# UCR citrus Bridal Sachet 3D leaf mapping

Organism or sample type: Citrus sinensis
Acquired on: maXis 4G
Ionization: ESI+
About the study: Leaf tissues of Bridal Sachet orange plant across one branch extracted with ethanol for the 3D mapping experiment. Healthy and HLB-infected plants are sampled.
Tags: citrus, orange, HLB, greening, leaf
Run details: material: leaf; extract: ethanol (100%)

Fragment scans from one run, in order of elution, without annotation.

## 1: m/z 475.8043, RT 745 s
<mass>89.059 133.084 177.111 188.097 210.120 221.138 222.138 233.186 277.219 326.206 408.752 411.226 411.722 459.277 467.290 467.790 473.340 475.800</mass>
<i>576 500 556 488 316 276 272 316 428 272 284 404 296 715 999 576 260 751</i>

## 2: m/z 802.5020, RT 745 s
<mass>121.066 162.988 199.094 213.107 235.201 243.118 287.146 329.905 332.220 463.262 479.235 551.301 669.417 729.406 781.506 798.549 799.552 802.499</mass>
<i>19 23 25 16 17 52 26 22 17 29 34 32 24 19 24 82 60 999</i>

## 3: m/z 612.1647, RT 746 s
<mass>207.034 223.062 225.044 233.177 239.096 285.006 297.077 299.061 300.062 355.069 357.063 371.108 373.070 435.237 609.200 609.362 610.340 610.375</mass>
<i>161 437 317 134 196 326 285 633 277 343 156 156 138 129 134 999 450 450</i>

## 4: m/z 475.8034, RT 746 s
<mass>89.061 121.062 133.084 165.091 199.119 210.119 221.141 232.125 260.174 277.216 408.751 411.226 411.731 457.314 459.271 460.283 473.329 475.802</mass>
<i>473 384 384 268 331 226 216 431 242 337 263 999 405 242 321 237 426 237</i>

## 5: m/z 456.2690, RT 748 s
<mass>87.045 89.062 93.069 130.081 134.087 167.102 188.101 232.132 271.158 307.189 326.205 387.112 389.223 423.292 445.775 453.786 454.282 456.265</mass>
<i>116 169 116 95 151 91 127 120 120 91 123 123 127 98 169 158 91 999</i>

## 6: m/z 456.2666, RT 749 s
<mass>89.061 121.060 133.084 165.088 188.099 252.965 254.141 276.150 304.685 320.186 438.373 445.782 446.293 448.996 451.226 453.806 454.331 456.266</mass>
<i>99 59 56 104 56 81 77 70 66 68 61 75 70 59 72 75 108 999</i>

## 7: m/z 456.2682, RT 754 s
<mass>89.056 119.086 122.091 133.084 166.088 168.943 188.104 248.129 262.157 277.212 282.877 370.229 389.214 398.185 445.273 451.223 453.218 456.270</mass>
<i>165 65 104 204 81 65 75 94 71 81 65 68 165 71 143 71 114 999</i>

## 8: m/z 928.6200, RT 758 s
<mass>89.056 121.063 133.085 178.114 221.135 233.191 277.216 331.171 464.271 625.383 669.429 713.424 714.435 757.464 758.470 911.598 913.234 928.618</mass>
<i>95 89 95 62 70 320 85 74 68 83 80 62 64 699 355 177 70 999</i>

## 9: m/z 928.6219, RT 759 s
<mass>119.047 133.084 177.105 233.187 234.191 259.200 277.207 479.248 757.477 758.472 759.466 760.482 763.282 775.017 924.023 925.567 926.664 928.619</mass>
<i>80 96 67 71 96 77 67 65 733 413 84 94 69 65 71 77 86 999</i>

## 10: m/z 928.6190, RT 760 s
<mass>87.041 89.059 108.073 133.087 165.089 169.085 277.212 303.237 567.299 587.893 669.423 713.785 757.475 758.471 759.482 911.604 913.640 928.615</mass>
<i>74 268 84 89 87 82 235 82 74 82 143 77 818 452 97 158 92 999</i>

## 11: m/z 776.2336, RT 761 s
<mass>167.056 223.060 225.041 226.040 285.006 299.059 355.066 356.072 357.059 359.026 371.100 372.100 373.099 429.091 445.118 446.119 773.444 774.443</mass>
<i>182 531 729 239 611 938 866 230 262 480 999 275 302 187 495 191 359 179</i>

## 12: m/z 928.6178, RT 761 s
<mass>89.057 133.082 163.109 177.125 180.081 233.192 278.213 435.255 622.300 625.394 667.389 671.222 757.468 758.472 760.499 844.586 911.595 928.623</mass>
<i>130 99 82 68 68 199 80 62 60 142 74 60 715 271 97 68 177 999</i>

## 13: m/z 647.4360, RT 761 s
<mass>88.051 89.059 121.062 157.096 177.109 233.184 277.213 315.177 345.335 384.240 422.291 459.280 535.300 559.564 643.365 644.349 645.375 647.445</mass>
<i>185 228 296 166 999 493 906 185 173 173 210 160 296 179 173 240 210 629</i>

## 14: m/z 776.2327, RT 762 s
<mass>223.061 225.040 285.006 286.008 297.080 299.058 300.059 355.067 356.069 359.025 371.100 372.100 373.099 429.091 445.118 446.121 773.448 774.440</mass>
<i>361 680 469 183 300 963 310 733 252 399 999 277 260 354 403 196 494 286</i>

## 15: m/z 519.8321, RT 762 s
<mass>89.060 121.064 133.085 177.113 221.139 233.190 304.187 327.204 397.251 452.780 455.251 482.266 503.300 503.312 508.831 517.352 517.390 519.828</mass>
<i>673 279 999 594 331 195 258 436 200 358 205 226 321 305 205 384 242 673</i>

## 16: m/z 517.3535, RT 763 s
<mass>89.058 121.067 133.084 165.097 177.111 190.904 211.131 233.188 265.161 277.213 320.677 321.241 403.230 455.258 508.832 509.341 515.356 517.352</mass>
<i>367 214 391 177 427 226 157 435 153 274 185 201 435 185 250 302 999 620</i>

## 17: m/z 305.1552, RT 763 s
<mass>162.913 261.140 287.809 303.141 305.155</mass>
<i>31 16 27 45 999</i>

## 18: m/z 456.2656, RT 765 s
<mass>144.077 166.094 177.108 188.097 221.139 234.185 277.215 306.159 316.180 329.156 389.224 389.717 407.236 445.281 445.776 451.224 454.225 456.265</mass>
<i>213 178 208 218 173 158 148 148 153 203 455 237 173 272 153 143 188 999</i>

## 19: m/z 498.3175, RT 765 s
<mass>89.057 133.088 177.111 188.069 188.103 254.153 284.810 430.764 433.243 434.768 494.315 495.247 495.319 496.331</mass>
<i>66 89 62 43 101 43 62 40 48 40 123 84 999 188</i>

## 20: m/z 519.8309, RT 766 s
<mass>89.058 133.082 165.089 177.113 219.125 221.137 232.132 233.189 243.148 254.149 278.218 321.246 371.231 503.296 509.356 511.317 517.348 519.830</mass>
<i>814 935 290 508 363 347 443 749 347 387 411 339 274 572 298 862 620 999</i>

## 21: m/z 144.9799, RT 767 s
<mass>121.964 123.961 131.960 144.980</mass>
<i>999 105 106 356</i>

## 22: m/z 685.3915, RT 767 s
<mass>121.066 190.910 190.966 221.156 224.129 251.163 277.209 458.739 514.358 527.301 552.344 566.855 595.051 605.190 626.390 636.671 683.389 685.392</mass>
<i>14 22 14 20 15 15 14 25 15 15 17 15 21 18 28 18 114 999</i>

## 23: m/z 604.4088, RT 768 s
<mass>89.059 133.084 147.080 209.114 233.183 234.190 235.130 277.214 299.057 300.059 322.223 345.977 491.267 503.114 589.174 601.344 601.521 604.412</mass>
<i>111 227 119 97 227 105 103 221 140 105 111 111 127 103 205 95 100 999</i>

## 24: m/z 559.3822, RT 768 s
<mass>89.058 121.062 131.068 133.029 133.083 165.093 175.091 177.098 193.136 233.190 243.134 277.206 284.822 365.269 389.856 497.302 553.367 559.389</mass>
<i>819 935 542 351 755 606 680 319 340 872 414 999 383 489 351 372 330 712</i>

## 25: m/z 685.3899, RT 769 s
<mass>158.963 162.054 165.927 247.110 395.056 412.741 442.993 518.979 521.781 625.377 625.416 649.209 681.454 681.799 682.439 683.405 683.793 685.391</mass>
<i>23 27 21 25 22 25 19 22 20 24 19 21 26 25 32 194 24 999</i>

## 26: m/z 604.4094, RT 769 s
<mass>87.046 89.058 117.055 121.061 133.089 149.097 165.093 190.902 191.048 221.137 225.047 233.186 265.165 277.078 321.243 491.287 596.898 604.405</mass>
<i>136 173 156 189 253 136 241 177 132 169 245 165 169 185 185 185 173 999</i>

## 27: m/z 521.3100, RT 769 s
<mass>89.057 190.899 226.121 232.125 233.196 254.134 304.191 304.693 305.155 358.199 407.202 453.777 459.652 503.307 504.335 510.305 511.315 521.307</mass>
<i>142 464 92 92 106 202 209 106 96 124 117 99 117 159 96 106 184 999</i>

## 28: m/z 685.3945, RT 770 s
<mass>150.063 155.179 176.144 186.120 190.897 226.939 233.184 402.960 405.174 410.186 525.281 552.942 566.293 570.320 640.626 682.728 683.394 685.392</mass>
<i>21 22 25 21 26 18 21 34 28 21 18 18 22 18 22 24 195 999</i>

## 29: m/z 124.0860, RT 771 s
<mass>84.041 124.085</mass>
<i>36 999</i>

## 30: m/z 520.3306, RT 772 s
<mass>89.059 121.063 133.087 144.010 177.116 187.149 195.118 243.146 254.137 277.213 298.182 453.286 485.232 503.306 508.828 511.312 517.346 518.373</mass>
<i>590 470 999 421 722 385 433 421 831 614 385 385 421 686 530 421 626 518</i>

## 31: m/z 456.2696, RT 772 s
<mass>89.057 133.089 144.074 147.081 166.090 182.088 190.906 206.108 215.081 254.153 260.169 272.146 277.206 389.219 406.272 445.779 453.789 456.270</mass>
<i>83 114 96 86 121 117 86 127 152 127 90 83 86 272 121 79 196 999</i>

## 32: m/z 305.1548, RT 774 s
<mass>91.053 113.061 170.023 300.941 303.132 303.295 305.154</mass>
<i>33 42 28 30 134 33 999</i>

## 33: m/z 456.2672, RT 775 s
<mass>89.057 121.064 133.088 155.092 166.084 177.109 182.088 199.093 218.067 282.169 304.697 326.705 348.221 407.190 437.343 445.270 453.225 456.269</mass>
<i>65 100 65 62 54 77 56 62 92 56 67 60 71 58 75 67 73 999</i>

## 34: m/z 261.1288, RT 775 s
<mass>116.975 192.941 206.018 209.903 245.080 261.129</mass>
<i>51 33 40 49 29 999</i>

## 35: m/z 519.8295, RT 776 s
<mass>122.064 133.085 177.104 190.904 208.909 210.117 221.129 254.136 265.160 277.207 407.219 503.308 508.850 509.334 511.314 511.803 517.337 519.828</mass>
<i>349 999 391 328 293 461 419 566 433 489 293 510 475 734 349 461 482 552</i>

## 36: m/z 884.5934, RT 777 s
<mass>89.060 133.084 147.079 149.094 175.090 177.106 233.188 277.218 278.215 287.140 303.226 445.299 713.443 714.438 715.451 867.588 868.571 884.596</mass>
<i>92 183 90 40 42 98 193 61 50 42 53 40 558 204 55 72 87 999</i>

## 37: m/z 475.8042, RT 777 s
<mass>89.055 90.057 133.083 166.086 177.112 232.122 233.187 277.211 283.169 297.180 304.190 348.218 408.751 415.831 459.291 460.283 467.279 473.339</mass>
<i>411 347 383 439 588 475 468 617 283 262 468 269 595 298 999 539 283 397</i>

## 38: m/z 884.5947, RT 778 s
<mass>117.068 133.088 134.087 147.078 177.109 211.128 233.184 246.102 277.208 493.280 669.415 713.441 714.439 757.450 757.500 867.558 868.583 884.594</mass>
<i>33 44 38 30 38 53 88 29 86 28 29 329 223 44 36 72 45 999</i>

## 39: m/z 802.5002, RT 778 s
<mass>133.082 199.094 271.148 277.212 331.173 347.169 375.200 391.191 463.239 551.296 669.425 713.423 730.403 781.520 798.540 799.455 799.539 802.499</mass>
<i>35 49 25 25 18 21 33 39 19 47 72 31 19 29 68 21 40 999</i>

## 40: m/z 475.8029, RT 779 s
<mass>89.058 121.065 133.083 165.088 166.088 188.091 210.113 232.128 233.179 276.156 277.212 409.252 411.730 459.281 467.293 467.792 473.340 475.801</mass>
<i>906 803 719 551 710 448 560 765 924 728 943 663 560 999 691 448 560 579</i>

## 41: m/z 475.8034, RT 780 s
<mass>89.059 121.068 133.087 175.028 177.109 210.117 226.116 232.126 254.141 277.215 375.188 407.199 408.746 411.229 411.729 441.271 459.287 475.800</mass>
<i>541 331 999 270 428 601 263 706 345 338 300 353 398 631 308 315 849 458</i>

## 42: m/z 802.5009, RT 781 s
<mass>232.091 243.110 260.125 287.145 331.176 359.199 375.200 463.255 479.234 551.301 669.424 713.446 729.404 781.522 798.546 799.100 799.553 802.503</mass>
<i>26 25 24 38 19 19 25 22 20 58 27 18 42 17 127 16 72 999</i>

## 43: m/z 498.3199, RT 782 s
<mass>102.068 121.064 133.083 134.087 188.104 304.197 433.233 434.242 486.822 487.336 489.303 489.811 494.319 495.319 496.316 498.323</mass>
<i>42 67 81 43 52 49 71 41 66 48 48 47 56 999 292 50</i>

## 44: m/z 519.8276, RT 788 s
<mass>89.059 121.063 133.087 147.080 177.096 188.109 203.126 221.138 232.129 243.081 276.155 277.224 290.828 503.309 504.323 511.795 517.367 519.824</mass>
<i>999 522 592 377 361 292 254 415 300 292 346 461 284 277 284 384 553 315</i>

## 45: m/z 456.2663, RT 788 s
<mass>119.085 133.084 188.103 221.140 243.940 270.144 298.104 298.173 331.205 375.197 389.205 389.234 407.206 445.277 453.218 453.787 454.306 456.268</mass>
<i>93 227 121 105 89 102 102 137 89 150 96 112 109 140 156 211 99 999</i>

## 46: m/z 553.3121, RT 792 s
<mass>90.983 123.116 133.087 166.093 282.100 351.215 352.799 369.771 516.318 516.766 523.330 547.352 550.182 550.634 551.090 551.327 551.624 553.315</mass>
<i>45 36 32 32 35 32 37 33 39 33 33 33 40 150 32 359 65 999</i>

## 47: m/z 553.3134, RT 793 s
<mass>89.059 121.064 155.101 159.046 187.899 210.105 249.081 309.187 315.283 413.002 457.266 472.762 522.302 522.784 550.625 551.317 551.632 553.315</mass>
<i>39 44 35 68 39 46 46 47 35 38 35 36 63 41 91 459 63 999</i>

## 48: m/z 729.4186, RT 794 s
<mass>89.058 173.990 233.190 243.118 252.928 277.217 286.282 375.209 394.906 522.834 563.320 599.505 624.382 649.133 669.409 670.417 727.421 729.415</mass>
<i>44 25 32 26 33 33 31 28 30 35 34 28 39 25 45 36 141 999</i>

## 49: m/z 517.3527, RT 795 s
<mass>89.060 121.064 133.085 165.089 205.031 209.108 233.187 271.151 277.210 282.179 321.243 345.739 452.780 455.252 503.307 508.838 515.351 517.352</mass>
<i>999 746 547 459 294 335 472 328 766 479 308 356 308 404 349 691 650 322</i>

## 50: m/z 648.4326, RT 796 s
<mass>133.082 175.099 177.112 208.913 209.114 210.116 233.188 259.201 277.216 367.764 398.980 535.320 581.364 582.373 610.419 628.083 645.358 648.431</mass>
<i>84 73 73 64 188 66 281 66 104 77 62 73 153 91 64 66 108 999</i>

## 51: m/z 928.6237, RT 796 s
<mass>89.056 99.076 133.087 233.189 277.214 361.223 669.430 711.438 713.442 757.472 757.573 758.482 759.457 760.481 802.488 911.599 923.999 928.624</mass>
<i>102 42 69 148 108 47 44 45 89 999 64 372 56 51 51 81 46 782</i>

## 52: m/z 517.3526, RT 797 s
<mass>89.058 133.081 147.078 177.110 190.896 208.147 233.184 255.150 265.168 276.151 277.218 359.196 403.230 508.837 511.318 511.807 515.360 517.353</mass>
<i>657 999 315 409 320 315 315 232 292 281 761 270 624 486 270 237 966 243</i>

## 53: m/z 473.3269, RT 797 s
<mass>89.059 121.061 133.087 166.090 177.111 221.136 233.187 253.140 277.212 326.202 359.207 408.758 411.232 459.279 464.802 467.290 471.326 473.328</mass>
<i>999 305 816 220 389 192 642 197 399 192 446 291 408 544 305 220 502 220</i>

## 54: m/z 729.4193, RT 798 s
<mass>104.989 129.052 129.987 151.075 158.961 185.882 186.123 221.158 350.189 393.210 412.890 501.681 547.726 669.409 670.416 727.388 727.505 729.417</mass>
<i>25 21 21 19 19 31 20 21 19 25 21 26 26 80 22 79 31 999</i>

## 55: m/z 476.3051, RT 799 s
<mass>89.059 113.133 121.064 131.065 133.085 177.111 188.098 210.115 221.138 243.149 277.215 405.265 411.225 451.220 459.278 467.794 473.338 476.298</mass>
<i>999 448 614 416 718 427 427 458 489 375 822 562 739 406 989 812 645 843</i>

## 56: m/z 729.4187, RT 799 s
<mass>87.042 184.080 186.118 217.102 233.194 250.182 308.227 393.201 414.704 456.273 499.764 538.410 587.539 669.410 670.435 727.322 727.423 729.419</mass>
<i>23 26 25 23 32 27 32 28 24 38 22 24 73 89 37 26 107 999</i>

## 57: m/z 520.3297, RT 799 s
<mass>89.060 131.068 133.084 150.064 177.117 221.136 233.194 254.144 277.219 278.225 315.171 503.301 508.853 509.350 511.325 511.820 512.317 517.360</mass>
<i>849 903 999 684 438 698 602 451 849 657 465 588 821 602 931 670 808 753</i>

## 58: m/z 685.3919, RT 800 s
<mass>167.057 202.041 236.981 249.178 277.108 284.824 285.003 300.797 302.814 319.132 361.027 371.100 522.801 625.364 625.412 683.396 683.450 685.393</mass>
<i>18 20 27 23 24 19 24 25 23 20 23 23 21 20 29 114 39 999</i>

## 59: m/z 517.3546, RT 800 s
<mass>89.058 128.952 133.084 144.071 147.081 167.109 177.112 233.188 277.216 326.201 403.223 451.220 452.770 455.262 508.838 511.309 515.358 517.354</mass>
<i>457 150 659 190 150 146 406 999 282 146 315 165 209 216 238 256 311 509</i>

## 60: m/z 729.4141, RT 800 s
<mass>216.902 226.056 229.031 244.022 246.071 322.791 335.263 365.102 525.262 544.313 588.534 632.146 669.410 670.413 726.156 727.370 727.427 729.414</mass>
<i>33 28 40 35 26 20 27 20 22 32 22 29 43 74 27 67 143 999</i>

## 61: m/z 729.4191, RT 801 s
<mass>182.953 202.042 215.105 243.189 359.285 419.304 472.751 508.446 569.303 588.340 616.372 645.403 657.372 669.413 670.426 727.377 727.417 729.416</mass>
<i>18 22 19 25 23 32 23 19 36 20 20 22 19 81 66 122 90 999</i>

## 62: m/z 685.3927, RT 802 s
<mass>89.057 107.053 180.003 184.883 264.912 283.265 300.225 324.815 386.725 456.267 611.355 625.396 626.412 626.840 627.397 654.414 683.396 685.393</mass>
<i>18 22 20 16 18 16 31 18 16 15 27 67 21 17 20 15 195 999</i>

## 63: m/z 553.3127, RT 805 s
<mass>80.945 142.016 165.086 284.812 287.181 288.139 375.181 387.235 489.964 493.323 507.270 534.926 550.291 550.628 551.319 551.496 551.611 553.315</mass>
<i>68 46 36 36 42 39 36 47 41 47 63 38 50 206 528 47 42 999</i>

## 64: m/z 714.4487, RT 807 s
<mass>199.092 215.087 227.123 259.116 271.151 287.144 303.138 331.171 391.193 463.246 479.244 641.348 710.484 711.494 714.450</mass>
<i>31 21 16 15 24 25 15 18 17 15 21 23 17 28 999</i>

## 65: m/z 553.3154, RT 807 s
<mass>106.965 113.129 182.893 183.213 204.065 216.921 371.095 384.742 456.754 482.260 493.320 514.960 522.341 550.632 551.219 551.320 551.636 553.311</mass>
<i>36 29 28 31 42 60 31 38 37 39 62 34 58 202 37 329 80 999</i>

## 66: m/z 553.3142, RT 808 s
<mass>82.943 163.014 184.888 260.807 269.082 277.078 308.118 362.232 367.184 403.751 421.196 507.329 531.885 536.338 550.626 551.318 551.630 553.313</mass>
<i>32 49 43 37 34 34 32 35 42 37 35 42 55 34 86 607 137 999</i>

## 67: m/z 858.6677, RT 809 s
<mass>147.081 233.186 283.261 284.262 801.488 858.667</mass>
<i>42 74 999 113 87 412</i>

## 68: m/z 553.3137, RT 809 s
<mass>138.900 140.900 152.036 184.892 199.091 216.921 220.858 251.106 352.806 384.986 477.030 493.326 522.320 550.624 551.318 551.401 551.622 553.310</mass>
<i>43 45 43 82 68 56 43 48 45 59 48 61 63 99 579 63 109 999</i>

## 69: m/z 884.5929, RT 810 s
<mass>89.060 121.064 133.085 135.077 147.077 149.093 177.106 233.190 234.193 265.170 277.216 441.275 713.443 714.445 715.445 867.594 868.560 884.595</mass>
<i>119 66 191 43 53 48 83 202 57 47 147 40 407 220 96 77 37 999</i>

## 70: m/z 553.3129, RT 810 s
<mass>120.987 171.053 199.158 220.959 282.301 299.919 317.697 351.966 353.798 355.207 393.209 427.220 493.317 550.632 550.713 551.146 551.317 553.313</mass>
<i>28 27 31 30 44 30 35 24 39 39 24 24 83 121 38 25 278 999</i>

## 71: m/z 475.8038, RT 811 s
<mass>121.066 133.085 166.086 174.009 177.115 188.100 210.117 233.186 271.150 326.701 331.171 357.175 408.748 411.232 435.227 459.269 467.288 473.337</mass>
<i>283 582 551 283 999 401 976 362 338 338 385 283 346 928 299 614 370 307</i>

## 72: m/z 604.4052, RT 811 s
<mass>88.046 121.067 233.184 249.131 263.148 273.175 277.206 309.721 321.233 322.232 429.306 500.808 504.824 535.040 537.337 559.382 596.911 604.408</mass>
<i>63 75 73 80 61 55 110 61 65 55 88 75 69 69 239 67 84 999</i>

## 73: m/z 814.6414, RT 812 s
<mass>233.188 283.260 284.262 757.466 814.642</mass>
<i>52 999 65 63 432</i>

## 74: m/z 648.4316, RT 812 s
<mass>89.059 133.087 147.077 149.097 186.119 233.183 233.200 277.218 281.080 311.121 359.205 482.364 535.306 544.292 581.368 582.358 645.370 648.429</mass>
<i>148 76 120 117 79 96 88 91 72 84 91 69 84 84 272 115 110 999</i>
